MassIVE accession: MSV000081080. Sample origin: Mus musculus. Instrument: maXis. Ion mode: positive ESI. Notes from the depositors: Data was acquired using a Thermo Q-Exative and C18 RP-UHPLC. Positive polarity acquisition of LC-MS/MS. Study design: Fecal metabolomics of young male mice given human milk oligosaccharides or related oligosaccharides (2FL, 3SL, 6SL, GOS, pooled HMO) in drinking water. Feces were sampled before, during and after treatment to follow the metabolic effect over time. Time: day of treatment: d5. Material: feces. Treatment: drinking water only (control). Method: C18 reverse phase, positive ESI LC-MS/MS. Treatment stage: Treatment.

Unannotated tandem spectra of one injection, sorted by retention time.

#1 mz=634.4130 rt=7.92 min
MZ|norm. int. (%)
79.070|2.5
87.045|6.1
99.080|3.1
103.038|3.0
103.078|2.2
108.085|5.4
117.090|6.9
131.079|2.8
157.123|4.3
173.117|2.4
175.131|7.0
217.099|2.2
255.160|2.2
303.143|2.9
317.159|2.1
331.206|3.2
351.250|5.9
357.229|2.7
373.204|2.0
375.201|3.0
378.333|2.9
389.262|2.2
390.256|2.6
403.800|2.4
405.240|2.2
433.236|2.2
487.320|2.3
491.282|3.4
598.406|2.9
598.888|2.9
605.406|4.6
605.904|3.7
606.416|3.5
607.365|2.5
632.457|2.1
634.408|100.0

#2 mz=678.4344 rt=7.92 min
MZ|norm. int. (%)
108.086|2.6
115.074|4.0
117.090|6.4
131.071|12.2
147.064|2.1
171.007|2.4
177.120|2.9
179.038|2.6
194.109|2.2
213.012|2.1
231.089|2.5
253.130|2.1
255.160|2.5
272.068|2.4
305.243|8.9
314.198|2.2
329.186|2.1
337.241|2.1
347.168|3.0
349.231|5.3
350.284|2.2
351.251|51.9
352.253|15.9
353.262|2.3
355.237|2.3
364.199|2.3
389.256|3.4
447.292|4.9
521.291|2.1
545.371|2.5
649.418|3.1
649.932|3.3
667.411|2.2
678.434|100.0

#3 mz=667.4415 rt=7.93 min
MZ|norm. int. (%)
89.063|32.9
108.086|50.0
117.094|55.3
131.074|31.3
139.068|28.5
152.109|40.6
158.128|32.9
163.098|66.6
175.130|44.3
215.163|30.9
223.117|30.9
233.874|28.0
235.162|30.1
275.202|29.3
285.161|31.3
337.102|41.4
337.193|36.6
339.191|32.1
341.204|43.5
343.221|41.0
347.169|100.0
351.248|48.8
373.223|45.1
378.335|32.9
405.217|54.8
429.274|40.2
463.256|57.3
464.240|32.5
521.296|77.2
522.292|30.9
565.351|34.5
579.340|46.7
627.900|37.8
634.911|32.9
637.368|42.7
638.386|37.0

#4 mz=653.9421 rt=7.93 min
MZ|norm. int. (%)
79.061|23.6
97.063|25.4
99.083|32.2
108.088|27.4
115.075|37.5
117.089|100.0
118.101|23.6
119.073|24.2
142.947|23.3
147.067|35.7
163.095|33.9
175.132|35.4
215.151|22.4
273.182|42.2
277.217|26.0
283.264|23.9
303.137|42.5
331.207|26.2
351.247|64.0
353.254|27.4
361.188|62.5
371.235|23.6
419.230|31.9
429.279|27.4
447.288|25.7
459.292|23.9
477.265|25.1
593.350|62.8
620.390|33.6
627.420|38.4
627.919|44.2
649.931|26.5
650.434|27.7
650.943|38.6
651.393|45.4
652.392|30.7

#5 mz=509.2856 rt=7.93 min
MZ|norm. int. (%)
66.935|9.6
97.106|13.7
104.114|10.0
115.019|10.7
117.092|9.8
120.086|11.2
124.041|11.2
135.132|11.4
137.059|11.1
149.096|10.2
166.088|13.3
175.118|12.8
175.144|10.0
182.959|11.6
185.087|11.8
197.095|10.0
213.127|10.5
230.114|12.5
233.145|10.4
256.259|10.5
257.077|10.9
284.124|10.0
291.215|10.4
299.187|13.3
313.113|9.8
322.887|10.2
327.225|24.2
328.224|11.6
329.046|12.6
332.810|10.9
347.080|10.7
400.133|10.9
405.140|10.2
411.184|9.8
501.325|10.7
509.284|100.0

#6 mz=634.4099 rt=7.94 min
MZ|norm. int. (%)
99.079|1.7
103.039|4.3
108.088|3.5
115.077|2.4
117.090|4.9
156.080|1.7
157.122|3.8
175.136|2.3
211.028|1.7
233.177|2.0
255.157|2.1
301.144|1.7
313.201|1.9
317.160|3.5
327.222|2.1
329.193|2.7
337.235|1.6
341.200|1.7
351.249|4.3
352.258|2.1
369.304|1.7
373.226|2.0
375.201|2.0
415.262|2.2
433.236|4.0
445.281|2.5
545.369|2.2
549.733|1.6
574.881|1.6
605.401|7.2
605.906|4.3
606.407|3.2
607.372|3.3
623.331|1.8
632.415|2.3
634.407|100.0

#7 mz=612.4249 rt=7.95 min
MZ|norm. int. (%)
79.066|38.6
81.066|34.9
87.041|29.8
108.087|86.3
116.072|32.1
117.090|50.0
131.074|32.1
136.063|27.5
157.122|100.0
158.136|32.1
163.040|28.0
166.088|28.0
179.117|41.3
188.085|28.9
227.171|30.3
254.160|31.7
273.138|29.8
274.928|27.5
296.169|28.4
312.031|31.2
318.856|28.4
328.181|30.7
332.220|29.4
341.252|30.3
367.268|29.8
387.713|31.2
429.191|28.4
435.079|33.0
435.133|28.0
537.852|40.4
552.026|84.4
567.387|38.1
577.872|34.9
583.401|48.6
592.077|28.4

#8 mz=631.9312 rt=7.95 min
MZ|norm. int. (%)
83.087|44.8
103.038|51.4
108.084|34.3
117.092|56.2
149.094|53.3
152.095|37.1
154.109|40.0
157.123|58.6
158.126|44.3
174.096|34.8
175.136|45.2
208.130|43.8
233.176|39.0
301.140|75.2
302.146|72.9
305.124|34.3
305.241|38.1
317.155|94.8
318.210|35.2
331.206|33.8
332.829|34.8
351.253|82.9
352.252|60.5
387.243|40.9
400.177|33.8
433.248|66.2
447.287|47.6
491.286|51.4
506.331|52.9
549.324|35.7
563.381|33.8
566.187|34.3
598.902|33.8
605.416|80.0
605.620|34.3
605.908|100.0

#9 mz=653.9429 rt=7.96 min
MZ|norm. int. (%)
103.038|54.6
103.052|36.2
108.088|33.5
111.079|30.7
115.076|50.0
133.102|30.3
136.063|32.1
157.119|30.7
175.132|64.2
190.133|36.2
204.108|30.3
217.083|32.1
264.178|31.6
305.252|32.1
306.250|42.7
321.239|60.1
327.228|41.3
328.230|31.2
331.220|31.2
336.068|35.3
351.254|100.0
361.183|35.3
375.262|33.9
379.467|30.7
390.269|30.7
419.225|46.8
475.243|42.2
501.917|34.4
596.380|31.6
597.050|33.9
611.702|40.4
627.406|50.9
627.927|42.7
649.939|53.7
650.436|31.2
650.931|39.5

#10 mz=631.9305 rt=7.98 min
MZ|norm. int. (%)
95.085|27.1
103.037|41.4
108.086|27.5
115.074|77.3
117.088|98.4
127.116|26.7
147.086|29.1
175.139|26.7
185.125|27.1
226.120|27.9
246.121|27.1
269.174|29.1
299.152|38.6
301.141|100.0
303.148|25.9
307.197|27.1
313.201|36.3
351.213|35.4
351.248|41.4
353.235|32.3
375.194|39.8
389.257|45.8
419.249|29.5
433.236|56.6
434.118|28.7
438.915|29.9
550.302|32.7
550.333|26.3
592.362|26.3
599.391|27.5
607.369|26.3
626.770|30.7
628.420|37.5
628.908|50.6
629.021|31.5
629.442|47.4

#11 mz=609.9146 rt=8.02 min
MZ|norm. int. (%)
105.067|23.9
117.089|67.2
152.059|24.6
154.969|27.2
172.040|23.5
175.110|26.1
175.131|38.8
186.108|28.0
215.141|36.6
243.115|28.4
262.130|24.6
264.090|27.2
266.178|26.5
267.171|24.3
275.139|29.9
331.204|31.0
337.195|24.3
339.290|24.3
371.245|25.0
381.721|23.5
389.214|66.8
403.227|34.0
415.261|23.5
421.173|31.3
447.255|32.5
447.284|42.9
505.299|33.2
506.328|27.2
547.372|32.5
547.982|23.5
567.365|26.5
572.362|34.7
583.391|100.0
583.890|74.3
584.393|42.9
606.359|33.2

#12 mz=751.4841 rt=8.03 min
MZ|norm. int. (%)
79.063|4.2
81.032|4.7
87.045|8.2
93.070|4.0
103.040|3.8
108.084|12.4
115.071|5.2
117.091|11.9
147.067|5.4
151.040|3.6
151.067|4.4
157.113|3.8
175.134|5.8
177.116|5.9
186.123|5.7
187.127|4.1
204.157|3.6
215.140|3.8
216.150|4.5
233.170|8.8
284.266|4.0
294.108|4.3
303.294|3.7
319.138|3.7
327.195|4.7
331.201|4.5
342.190|4.5
349.260|4.9
391.222|3.6
639.394|4.3
667.400|3.5
722.479|7.7
723.489|3.7
725.419|3.8
725.451|4.5
751.483|100.0

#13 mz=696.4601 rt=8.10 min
MZ|norm. int. (%)
99.080|38.6
103.038|98.6
115.076|43.0
117.089|100.0
147.100|34.8
157.119|37.9
163.096|37.2
165.087|27.0
175.135|53.9
215.160|33.8
273.163|27.6
289.120|32.8
291.238|29.0
303.226|34.8
304.227|31.7
305.244|37.9
308.305|25.9
313.193|67.9
329.165|37.6
337.208|27.6
339.213|38.6
347.169|31.1
389.246|39.6
405.209|50.5
406.209|33.4
447.293|36.5
464.257|28.0
503.283|36.2
521.153|28.7
521.290|72.0
579.331|69.3
603.399|26.6
637.375|46.1
639.382|33.1
693.430|59.7
693.915|52.6

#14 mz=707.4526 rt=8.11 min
MZ|norm. int. (%)
87.043|3.0
99.079|3.0
101.059|2.3
108.083|3.4
115.074|4.6
117.091|8.1
121.085|3.7
135.104|3.0
157.096|2.9
175.133|6.3
215.141|3.9
233.177|2.9
243.082|2.5
244.930|3.3
245.101|2.1
249.134|2.4
291.213|2.3
313.200|2.8
347.163|3.0
351.245|2.1
352.256|2.3
389.252|3.4
429.270|2.2
447.292|2.4
505.340|2.2
506.339|2.4
521.285|5.2
563.374|2.3
673.839|2.2
678.455|5.4
678.940|2.2
678.954|3.3
679.442|2.5
695.411|3.1
705.447|2.2
707.449|100.0

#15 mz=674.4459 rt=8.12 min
MZ|norm. int. (%)
87.044|57.7
103.039|100.0
115.075|36.3
117.091|41.0
147.065|54.4
157.118|30.6
175.131|86.6
197.110|30.9
205.106|36.6
215.163|38.3
230.149|23.5
233.171|39.4
240.033|22.7
285.132|23.8
303.132|27.6
314.205|26.5
343.167|39.6
361.182|80.3
373.312|34.4
389.248|28.1
418.950|23.5
419.222|89.9
475.255|29.8
477.264|81.2
478.270|51.1
533.313|24.0
535.303|57.7
536.318|32.3
549.357|24.6
591.329|26.5
592.343|27.9
593.349|79.8
593.416|27.1
594.341|27.9
651.389|46.7
652.391|39.4

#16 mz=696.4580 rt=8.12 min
MZ|norm. int. (%)
79.066|29.1
103.037|40.7
108.088|21.8
115.072|27.2
117.090|100.0
131.068|29.4
175.096|26.1
175.132|52.0
255.158|29.6
303.229|54.7
304.236|28.8
313.197|27.5
329.159|44.8
337.220|23.7
347.164|34.2
389.248|35.0
391.229|23.4
405.210|37.7
429.281|24.0
447.288|54.2
449.266|22.9
519.274|30.5
521.292|41.5
522.304|26.4
540.919|23.2
565.361|22.4
577.333|23.2
579.331|63.1
580.326|27.2
634.409|27.2
637.376|54.4
639.373|25.1
682.432|39.1
692.934|25.1
693.938|24.8
694.410|25.9

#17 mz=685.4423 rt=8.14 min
MZ|norm. int. (%)
87.043|2.4
103.040|2.3
108.084|2.5
115.073|1.8
117.091|6.1
132.998|1.5
147.062|3.2
157.119|2.1
158.962|1.8
164.921|1.7
173.121|1.7
175.130|3.6
177.119|2.5
233.178|2.0
303.136|2.6
308.291|1.9
313.198|3.8
315.206|1.9
331.207|2.0
361.185|1.7
367.266|1.9
387.228|1.8
389.253|2.7
419.217|2.9
447.293|1.7
477.263|3.0
527.335|1.5
565.361|1.5
577.820|1.5
593.359|2.1
625.743|2.0
626.405|1.5
656.443|3.6
656.932|3.6
681.441|1.8
685.439|100.0

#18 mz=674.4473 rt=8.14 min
MZ|norm. int. (%)
87.043|72.6
101.095|28.5
103.039|58.0
108.084|54.8
115.074|46.0
117.091|65.4
119.068|36.9
147.065|56.2
151.151|29.9
157.120|38.7
175.131|40.9
176.140|29.6
177.125|37.2
205.108|57.6
233.175|40.9
245.099|33.2
285.132|28.1
303.144|36.1
313.200|55.5
353.231|30.7
361.182|61.3
419.220|100.0
420.225|38.0
477.261|47.8
533.290|32.1
535.306|45.3
536.322|40.2
564.379|31.4
591.339|52.9
593.345|58.0
594.356|31.4
615.403|39.4
637.412|28.5
651.386|62.4
661.462|32.1
670.923|49.3

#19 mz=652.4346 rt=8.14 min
MZ|norm. int. (%)
81.069|17.0
87.041|30.1
103.038|52.2
108.087|28.5
115.075|19.9
117.090|78.5
161.079|23.8
175.133|42.4
219.123|18.4
233.172|17.4
259.157|18.4
291.221|21.1
313.197|18.4
317.156|29.7
322.238|18.2
371.238|21.9
375.195|59.8
376.198|16.6
389.245|17.6
433.238|100.0
434.248|30.3
447.291|17.4
489.264|19.7
491.282|83.6
492.277|53.9
549.324|77.1
550.329|18.7
589.350|16.8
605.358|21.3
607.359|76.7
608.359|32.6
619.400|21.3
648.902|17.8
650.411|16.2

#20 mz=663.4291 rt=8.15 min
MZ|norm. int. (%)
79.064|1.3
87.045|1.2
99.081|2.7
103.039|1.7
108.085|4.7
115.071|1.7
117.090|5.0
157.120|2.0
175.134|4.6
176.134|1.4
204.076|1.5
233.175|2.5
255.157|1.4
273.168|1.6
291.214|1.5
329.182|1.9
331.208|1.5
335.160|1.7
351.242|1.6
375.199|3.1
376.197|1.3
389.244|2.5
405.248|1.2
433.246|3.6
491.278|2.3
511.371|1.4
547.283|1.5
549.319|1.2
604.414|1.2
621.236|1.3
634.422|3.5
634.924|6.1
635.448|1.9
661.449|1.3
663.427|100.0

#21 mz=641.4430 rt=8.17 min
MZ|norm. int. (%)
67.039|24.2
79.065|33.8
87.043|27.9
103.039|25.6
108.085|68.0
117.092|100.0
129.055|23.4
133.086|26.4
137.111|65.4
175.133|41.6
175.890|23.1
186.119|27.5
197.044|26.4
204.156|24.2
219.179|24.5
233.173|38.7
253.151|23.4
337.137|26.4
347.297|24.9
361.226|24.2
363.155|23.8
371.240|35.3
404.240|23.8
417.724|29.0
423.039|24.9
439.090|30.1
445.273|24.2
498.347|24.9
503.288|23.4
552.356|26.0
554.961|23.8
571.725|23.8
581.713|27.5
612.412|30.5
612.915|42.4
639.461|25.6

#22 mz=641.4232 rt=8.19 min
MZ|norm. int. (%)
77.040|3.8
108.085|6.1
117.054|5.5
117.092|7.6
131.080|3.1
144.082|5.1
156.090|4.3
157.124|4.3
159.180|3.4
175.132|6.0
189.016|3.3
229.059|3.2
233.177|3.4
324.156|3.2
327.234|3.7
331.209|6.6
333.279|3.8
447.294|7.0
455.215|3.2
477.790|3.3
505.289|6.0
583.375|3.3
612.402|10.0
612.720|3.3
612.920|8.8
613.420|3.3
614.409|3.1
615.948|3.5
621.332|3.1
639.404|6.1
641.415|100.0

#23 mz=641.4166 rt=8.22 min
MZ|norm. int. (%)
84.081|2.2
108.084|4.6
109.087|2.3
117.090|5.7
153.106|2.2
157.123|2.8
177.115|2.4
186.124|3.1
215.163|2.6
233.173|2.6
291.174|2.2
313.194|2.2
331.174|2.3
337.224|2.6
371.248|3.0
375.712|2.4
389.214|3.1
390.221|2.2
437.241|2.2
447.291|3.5
448.290|2.4
471.994|2.2
475.784|2.3
477.296|2.6
505.300|3.5
563.330|4.5
565.378|2.5
612.415|9.2
612.919|7.3
613.420|4.1
613.935|3.4
621.375|2.7
625.366|3.0
639.368|2.4
639.806|3.5
641.414|100.0

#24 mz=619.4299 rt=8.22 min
MZ|norm. int. (%)
97.065|6.8
108.084|5.5
116.081|5.6
125.991|9.4
233.173|5.8
247.938|7.1
248.983|6.5
269.937|6.4
287.950|9.7
289.943|6.6
290.927|7.3
291.935|9.9
292.923|5.9
310.929|6.7
331.957|9.3
351.960|14.8
353.960|6.1
371.963|5.4
391.978|5.5
393.971|20.3
395.964|6.1
411.978|7.1
413.977|14.2
415.970|17.2
416.957|6.7
455.985|17.9
457.983|6.5
475.998|17.9
477.987|53.0
478.044|9.7
478.991|8.5
494.003|7.3
540.004|100.0
541.012|7.8
558.017|43.0
583.389|8.8

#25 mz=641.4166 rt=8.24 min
MZ|norm. int. (%)
99.081|2.0
108.086|2.0
109.099|2.1
116.077|2.0
117.055|2.7
117.091|3.3
157.122|4.1
175.133|3.8
197.109|2.4
198.151|2.2
215.093|2.2
255.160|4.6
279.227|2.7
313.211|2.5
347.209|2.9
351.251|2.9
387.276|2.0
389.219|2.7
389.253|2.9
411.241|2.3
447.271|5.4
520.305|2.0
549.356|2.3
563.379|2.1
579.366|2.1
586.385|2.8
591.125|2.1
597.335|2.0
602.425|2.2
604.921|2.7
606.369|2.0
612.413|14.7
612.911|7.3
613.413|2.7
621.384|2.1
641.415|100.0

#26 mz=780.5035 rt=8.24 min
MZ|norm. int. (%)
47.001|3.7
81.069|3.4
99.081|6.7
108.086|4.3
115.074|10.4
117.091|8.7
133.085|6.2
137.105|3.8
137.127|3.8
145.101|3.3
153.110|5.0
157.118|3.3
175.132|11.5
180.085|5.3
186.122|6.6
221.140|4.9
233.179|5.5
255.156|4.2
313.197|3.4
331.231|3.4
373.237|5.5
389.252|6.5
447.284|8.4
505.346|4.4
522.308|3.3
551.295|3.5
609.347|7.0
639.385|3.3
666.392|3.8
708.957|3.4
725.435|4.3
741.460|3.3
752.507|4.2
755.482|4.8
777.819|3.3
780.501|100.0

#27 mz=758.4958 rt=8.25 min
MZ|norm. int. (%)
87.043|3.6
99.080|2.2
101.095|2.6
103.039|2.7
108.086|11.3
115.075|2.6
117.091|8.0
131.072|3.4
136.059|2.4
137.106|5.9
157.104|3.3
157.122|3.8
175.131|4.7
177.111|2.3
207.116|2.4
233.176|2.3
251.146|2.4
274.158|2.3
291.222|2.9
297.159|2.4
333.157|2.9
347.164|2.7
367.275|2.6
372.246|3.0
391.193|3.7
447.290|5.9
450.222|2.6
505.345|2.9
537.330|2.3
595.369|2.3
679.454|3.0
681.402|2.2
729.481|4.4
755.467|2.8
756.444|2.2
758.490|100.0

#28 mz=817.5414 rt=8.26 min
MZ|norm. int. (%)
99.082|4.7
117.089|6.7
118.095|5.0
131.068|6.9
133.086|4.3
144.074|6.1
157.103|4.9
177.124|4.7
186.125|8.0
195.115|4.4
206.145|4.3
211.048|4.7
233.174|6.5
243.158|4.8
262.198|5.0
358.215|4.6
373.240|4.3
389.255|5.0
429.286|7.3
453.152|4.5
457.126|4.4
485.350|4.5
505.321|6.1
562.367|5.0
563.383|5.0
568.349|4.3
581.335|7.0
616.713|4.7
697.391|5.6
707.492|4.6
724.348|4.3
741.448|4.4
780.506|4.3
781.511|5.3
800.503|4.7
817.534|100.0

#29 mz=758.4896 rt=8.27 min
MZ|norm. int. (%)
87.050|2.0
99.081|3.3
103.037|3.0
107.058|2.0
115.075|3.9
117.090|7.8
133.083|2.2
157.097|2.2
157.119|3.1
158.977|2.1
175.132|3.9
177.115|1.8
233.173|4.7
313.196|2.0
319.165|2.2
331.214|2.4
332.223|2.2
333.149|2.7
371.237|3.6
389.253|3.8
390.253|1.9
391.192|4.0
447.290|3.8
478.288|1.9
505.336|2.0
507.287|2.6
508.277|2.5
623.355|3.0
624.419|2.0
625.356|1.9
653.418|2.4
681.398|4.0
682.407|3.2
729.492|5.0
755.460|2.7
758.490|100.0

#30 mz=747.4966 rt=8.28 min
MZ|norm. int. (%)
99.080|32.2
103.040|46.6
108.087|30.6
115.078|39.1
117.091|100.0
131.071|46.9
133.086|30.0
157.116|36.6
158.083|27.5
175.135|32.5
187.096|33.7
207.120|29.7
235.115|29.7
309.228|31.2
319.166|29.4
333.154|42.8
389.252|47.5
391.197|31.6
429.273|32.2
435.259|26.6
449.233|49.4
450.241|26.9
489.502|26.2
493.299|27.8
507.275|45.6
545.349|25.9
565.320|40.6
613.431|31.2
621.420|30.6
623.360|62.2
681.408|38.1
682.398|39.4
725.469|37.8
739.438|49.7
744.968|25.6
745.462|49.4

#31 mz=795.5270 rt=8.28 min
MZ|norm. int. (%)
115.075|5.2
118.094|7.6
131.073|5.9
133.087|6.3
136.065|4.1
139.077|3.9
175.135|7.8
177.111|4.2
186.124|6.5
194.106|4.1
215.150|5.3
233.181|5.1
255.160|3.7
279.180|3.7
311.066|3.9
349.185|7.9
389.251|5.2
390.250|4.7
447.289|4.0
465.259|7.8
508.284|3.7
546.384|3.8
564.376|5.1
579.486|3.7
581.345|4.5
639.398|3.9
659.296|5.8
660.289|5.5
719.482|4.3
749.795|3.9
756.478|4.0
758.500|4.7
758.754|4.0
758.979|4.8
792.976|4.2
795.524|100.0

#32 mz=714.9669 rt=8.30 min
MZ|norm. int. (%)
49.942|1.5
99.080|2.4
108.086|3.2
115.073|2.5
117.092|8.7
118.094|3.1
157.121|2.4
175.132|5.2
177.109|1.8
186.125|1.9
197.118|2.3
233.176|3.4
272.984|1.8
303.150|1.9
313.197|1.6
361.179|2.0
367.271|1.6
371.248|2.5
389.260|2.7
419.229|2.5
429.281|1.5
447.302|2.0
477.261|1.5
505.333|2.1
593.351|2.5
651.393|1.8
659.295|1.9
685.458|2.8
686.465|2.3
686.949|1.6
707.428|1.7
709.434|1.6
710.427|1.5
711.430|1.9
713.430|1.6
714.964|100.0

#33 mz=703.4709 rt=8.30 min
MZ|norm. int. (%)
89.060|26.2
97.060|20.2
103.039|100.0
115.074|22.3
117.091|66.9
131.066|19.4
147.067|37.3
162.082|20.0
175.133|35.8
177.114|22.3
186.123|28.3
205.106|59.2
233.173|24.4
285.131|23.3
313.200|19.2
331.213|37.9
343.173|27.1
361.180|71.2
371.242|19.8
373.236|28.3
389.251|25.4
417.213|24.0
419.224|80.0
420.225|22.9
448.298|25.8
477.264|57.3
535.308|39.8
593.351|67.1
651.398|49.8
652.397|34.0
659.291|70.6
660.283|75.6
661.301|23.5
700.461|28.3
701.419|21.7
701.466|22.3

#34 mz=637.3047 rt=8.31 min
MZ|norm. int. (%)
101.096|10.0
117.055|14.7
117.091|13.8
118.081|8.4
131.072|25.6
144.076|8.5
147.116|17.7
157.122|8.4
175.135|12.6
209.117|9.1
239.047|13.1
255.152|9.9
294.174|8.8
295.108|11.4
327.173|8.8
337.023|21.7
367.214|8.4
389.207|8.5
389.247|10.0
393.085|45.4
403.234|10.8
447.276|8.4
461.280|14.5
469.112|22.2
492.281|8.6
505.334|24.1
525.182|31.2
526.186|21.5
581.241|100.0
582.247|22.9
583.247|20.6
626.641|8.3
634.425|58.4
634.930|56.0
635.422|37.1
637.299|24.3

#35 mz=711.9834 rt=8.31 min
MZ|norm. int. (%)
103.039|66.8
108.086|100.0
115.072|51.5
117.091|65.4
147.064|44.2
157.123|33.2
175.134|60.8
186.126|80.4
206.137|37.5
233.172|76.8
255.156|37.2
288.185|32.2
295.184|31.6
313.199|52.1
331.210|37.2
361.182|52.1
371.246|36.9
389.251|43.8
390.250|56.5
419.226|68.5
447.295|41.2
448.292|44.5
477.271|64.5
491.281|33.2
505.337|41.2
506.333|41.9
593.351|52.5
594.339|32.9
618.679|31.9
651.382|37.2
685.454|86.4
685.961|71.1
708.477|35.2
708.775|45.5
709.126|38.2
709.441|48.5

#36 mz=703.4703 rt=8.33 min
MZ|norm. int. (%)
95.108|21.7
103.040|40.1
108.088|19.7
115.074|19.7
117.091|100.0
118.094|27.5
133.088|22.1
147.065|17.6
157.120|27.9
172.090|25.1
175.133|54.9
245.105|18.0
255.160|33.7
303.141|19.5
313.193|21.7
361.184|78.1
373.233|17.6
401.217|24.2
419.228|75.3
420.224|27.5
447.253|30.7
447.292|28.5
462.793|18.2
477.269|23.6
478.274|29.4
535.309|49.1
593.353|72.1
594.348|18.9
638.411|19.7
651.386|57.3
652.406|21.9
659.281|45.7
660.294|26.4
691.420|18.5
699.952|21.9
700.445|27.1

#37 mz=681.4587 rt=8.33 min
MZ|norm. int. (%)
103.039|84.1
115.078|33.3
117.092|83.8
157.123|22.2
161.084|20.8
179.097|19.9
186.124|24.3
219.122|37.6
233.177|28.2
255.161|22.4
259.152|15.9
331.209|21.7
357.188|23.8
371.243|18.0
374.101|22.6
375.201|78.5
376.209|17.1
415.237|22.6
433.240|100.0
434.245|25.8
435.246|21.0
491.281|55.4
492.285|31.6
531.303|20.5
549.326|36.7
550.328|21.2
551.326|33.0
607.360|52.1
608.365|30.7
609.382|15.9
648.431|24.9
648.914|18.7
665.411|48.1
666.415|25.8
678.450|19.8
679.445|31.9

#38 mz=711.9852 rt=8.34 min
MZ|norm. int. (%)
81.069|29.8
87.042|42.1
99.079|58.3
103.038|40.0
108.086|48.8
115.075|30.2
117.055|28.4
117.091|100.0
133.086|35.4
137.109|26.7
175.135|68.4
177.116|29.1
205.108|33.7
230.132|26.7
233.176|47.0
303.140|34.4
313.199|37.2
343.172|40.7
349.186|29.5
371.240|28.1
389.253|28.4
429.280|44.6
477.269|52.0
478.266|31.6
563.380|35.1
651.392|43.8
677.468|34.0
685.465|39.6
685.967|36.5
686.486|30.9
703.944|28.1
708.482|66.0
708.788|27.0
708.977|53.7
709.117|37.2
709.449|76.9

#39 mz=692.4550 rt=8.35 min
MZ|norm. int. (%)
87.046|2.1
99.079|3.2
103.038|5.4
103.077|1.4
108.088|2.1
117.090|4.3
161.085|2.1
175.133|3.1
177.117|1.6
215.151|2.0
233.173|3.3
239.152|1.6
313.200|3.8
317.156|2.2
331.209|1.6
332.214|1.6
357.191|1.5
375.198|2.6
376.201|2.0
389.250|2.4
390.260|2.1
393.206|1.6
433.241|3.4
447.292|1.5
448.292|1.6
491.294|1.8
505.336|2.0
549.327|3.1
607.363|1.8
608.374|1.4
641.918|1.7
656.432|1.6
663.454|4.6
663.946|3.5
664.958|1.6
692.452|100.0

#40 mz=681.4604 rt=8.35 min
MZ|norm. int. (%)
101.097|23.9
103.039|83.8
108.087|29.5
115.072|32.8
117.091|88.4
157.123|40.5
161.083|69.9
175.134|53.1
176.139|20.5
221.139|24.3
237.139|19.9
277.167|20.3
299.150|40.5
351.248|29.7
357.182|23.4
374.181|19.9
375.201|100.0
387.240|19.5
433.241|88.4
434.242|25.7
489.269|33.2
491.283|70.9
492.292|36.1
547.301|20.3
549.323|86.7
551.324|21.2
605.365|26.8
607.368|95.8
620.401|20.1
621.419|20.5
665.408|67.2
666.416|25.1
678.944|25.9
679.461|21.4
679.783|21.0
